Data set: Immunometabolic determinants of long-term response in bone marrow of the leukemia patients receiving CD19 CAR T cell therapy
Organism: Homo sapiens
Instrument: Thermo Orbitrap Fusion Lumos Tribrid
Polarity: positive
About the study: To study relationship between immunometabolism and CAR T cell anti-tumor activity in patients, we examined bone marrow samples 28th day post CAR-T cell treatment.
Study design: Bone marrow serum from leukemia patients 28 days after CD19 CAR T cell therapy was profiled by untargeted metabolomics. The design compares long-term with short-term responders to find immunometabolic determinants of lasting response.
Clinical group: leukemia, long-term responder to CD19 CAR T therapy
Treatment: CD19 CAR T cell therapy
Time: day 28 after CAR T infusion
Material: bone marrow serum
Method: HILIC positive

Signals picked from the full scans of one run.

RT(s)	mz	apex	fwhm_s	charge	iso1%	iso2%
118	222.1126	3.7e5	40	-	-	-
118	156.1382	2.5e5	32	-	-	-
118	363.1806	2.1e5	8	-	-	-
118	192.1594	9.0e5	17	-	-	-
118	136.1121	1.9e5	10	-	-	-
118	593.3332	1.9e5	26	-	-	-
118	178.0693	1.7e5	5	-	-	-
119	132.0444	9.9e5	28	-	-	-
119	136.0392	3.6e5	9	-	-	-
119	115.0502	2.9e5	17	-	-	-
119	154.0499	1.8e6	9	1	9	-
119	102.0913	2.1e5	35	-	-	-
119	175.0342	2.0e5	17	-	-	-
119	131.0604	1.9e5	16	-	-	-
120	172.1332	2.4e5	43	-	-	-
120	403.1359	2.1e5	9	-	-	-
120	219.0765	6.3e5	25	-	-	-
120	295.1373	3.3e5	16	-	-	-
120	216.0768	2.4e5	18	-	-	-
120	265.1565	2.3e5	4	-	-	-
121	191.0815	1.8e6	22	1	19	-
121	300.1344	1.2e6	18	1	26	-
121	207.1240	2.5e5	25	-	-	-
121	232.9982	2.2e5	11	-	-	-
122	409.1793	1.8e6	28	1	29	-
122	107.0491	1.4e6	9	-	-	-
122	363.1797	2.7e5	5	-	-	-
122	160.0968	1.1e6	9	-	-	-
122	177.0659	1.1e6	9	-	-	-
122	412.3211	5.8e5	5	1	41	-
122	427.1669	4.2e5	55	-	-	-
122	255.1129	4.2e5	15	-	-	-
122	446.1809	2.4e5	14	-	-	-
122	301.0895	2.2e5	37	-	-	-
122	105.0699	1.8e5	10	-	-	-
122	397.9627	1.8e5	13	-	-	-
123	276.0979	8.0e5	29	-	-	-
123	251.1844	3.6e5	10	-	-	-
123	161.0709	3.1e5	34	-	-	-
123	292.1183	3.0e5	43	-	-	-
123	136.0618	2.3e5	13	-	-	-
123	108.0444	2.2e5	8	-	-	-
123	396.1985	1.7e5	9	-	-	-
123	158.0600	7.5e5	29	-	-	-
123	179.1179	6.4e5	9	-	-	-
123	172.0869	3.7e5	24	-	-	-
124	210.0090	2.2e5	47	-	-	-
124	286.0977	1.8e5	14	-	-	-
124	200.9966	1.8e5	36	-	-	-
124	178.2879	1.1e6	6	-	-	-
124	336.3107	2.1e5	11	-	-	-
124	158.1539	1.9e5	15	-	-	-
125	394.3530	1.7e5	30	-	-	-
126	102.1277	1.4e6	5	-	-	-
126	264.1464	3.6e5	30	-	-	-
126	146.0793	3.3e5	12	-	-	-
126	74.0964	1.9e6	3	-	-	-
126	485.2568	1.9e5	23	-	-	-
127	176.0900	5.6e5	28	-	-	-
127	97.0396	2.2e5	19	-	-	-
127	250.0934	2.0e5	12	-	-	-
127	272.1502	2.0e5	29	-	-	-
127	251.1755	1.8e6	13	-	-	-
127	148.0968	6.4e5	9	-	-	-
127	416.2645	3.6e5	46	-	-	-
127	289.2568	2.7e5	29	-	-	-
127	108.0525	1.7e5	12	-	-	-
128	124.0869	5.8e5	6	-	-	-
128	256.2999	3.2e5	9	-	-	-
128	129.0658	3.1e5	12	-	-	-
128	494.3240	2.8e5	22	-	-	-
128	150.0994	2.2e5	3	-	-	-
128	191.0703	2.1e5	45	-	-	-
129	97.0760	9.3e5	22	-	-	-
130	420.2044	6.6e5	10	-	-	-
130	252.1788	3.3e5	14	-	-	-
130	96.0444	2.3e5	15	-	-	-
130	192.1747	2.0e5	45	-	-	-
130	102.0550	2.0e5	9	-	-	-
131	192.1594	7.4e5	7	-	-	-
131	146.0810	8.3e5	8	-	-	-
131	465.0982	2.7e5	5	-	-	-
132	723.2941	1.2e6	9	1	45	-
132	446.1813	2.4e5	3	-	-	-
132	213.1136	1.9e5	4	-	-	-
132	111.0916	2.7e5	8	-	-	-
133	83.0603	1.8e6	6	-	-	-
133	362.1932	1.2e6	16	-	-	-
133	344.1399	1.1e6	6	-	-	-
133	531.1101	4.0e5	15	-	-	-
133	168.9825	2.2e5	3	-	-	-
133	424.3614	1.9e5	6	-	-	-
134	363.1322	6.2e5	9	-	-	-
134	362.6529	5.6e5	5	-	-	-
134	509.1830	2.3e5	3	-	-	-
134	302.1505	2.2e5	13	-	-	-
134	178.2872	1.5e6	5	-	-	-
134	362.1016	7.9e5	6	-	-	-
134	307.1405	5.1e5	14	-	-	-
134	316.1463	2.6e5	14	-	-	-
